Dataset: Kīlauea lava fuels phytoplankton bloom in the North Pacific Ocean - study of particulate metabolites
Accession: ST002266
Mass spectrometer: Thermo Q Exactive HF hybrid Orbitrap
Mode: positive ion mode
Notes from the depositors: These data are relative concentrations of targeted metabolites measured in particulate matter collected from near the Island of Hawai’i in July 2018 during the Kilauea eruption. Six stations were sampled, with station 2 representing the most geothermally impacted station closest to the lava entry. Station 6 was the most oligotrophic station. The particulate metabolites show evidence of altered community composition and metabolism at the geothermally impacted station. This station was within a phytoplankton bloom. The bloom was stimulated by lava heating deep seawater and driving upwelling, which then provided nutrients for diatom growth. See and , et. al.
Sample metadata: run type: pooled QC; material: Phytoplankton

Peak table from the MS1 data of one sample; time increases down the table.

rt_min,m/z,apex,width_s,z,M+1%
1.69,102.092,6.1e5,6,1,5
1.69,302.196,7.3e4,2,-,-
1.69,126.956,4.8e4,131,-,-
1.70,128.071,4.9e4,6,-,-
1.71,99.014,9.6e4,5,-,-
1.71,196.116,5.3e4,3,-,-
1.71,195.110,4.4e4,2,-,-
1.72,197.122,7.1e4,2,-,-
1.72,111.522,5.1e4,3,-,-
1.72,140.951,3.2e4,6,-,-
1.73,172.996,4.5e4,10,-,-
1.76,94.546,1.0e5,13,-,-
1.76,281.150,4.1e4,3,-,-
1.77,114.074,6.6e5,3,1,6
1.77,215.125,2.2e5,6,-,-
1.77,134.064,5.7e4,4,-,-
1.77,193.144,4.9e4,5,-,-
1.77,107.050,3.4e4,147,-,-
1.77,181.086,3.2e4,15,-,-
1.78,99.014,9.7e4,3,-,-
1.78,270.134,7.0e4,5,-,-
1.78,111.522,4.8e4,4,-,-
1.79,141.984,1.1e5,6,-,-
1.79,148.112,4.4e4,36,-,-
1.79,173.959,3.8e4,42,-,-
1.79,180.574,3.4e4,3,-,-
1.79,165.046,3.1e4,10,-,-
1.79,124.041,2.8e5,3,-,-
1.79,170.027,9.0e4,208,-,-
1.79,295.129,8.9e4,4,-,-
1.79,171.101,4.2e4,5,-,-
1.79,90.507,3.5e4,97,-,-
1.79,213.185,3.1e4,29,-,-
1.80,214.115,5.4e4,8,-,-
1.80,167.070,3.4e4,8,-,-
1.80,158.154,3.3e4,159,-,-
1.80,213.925,3.2e4,11,-,-
1.80,186.956,5.1e5,193,-,-
1.80,274.122,4.4e4,28,-,-
1.80,251.950,3.5e4,9,-,-
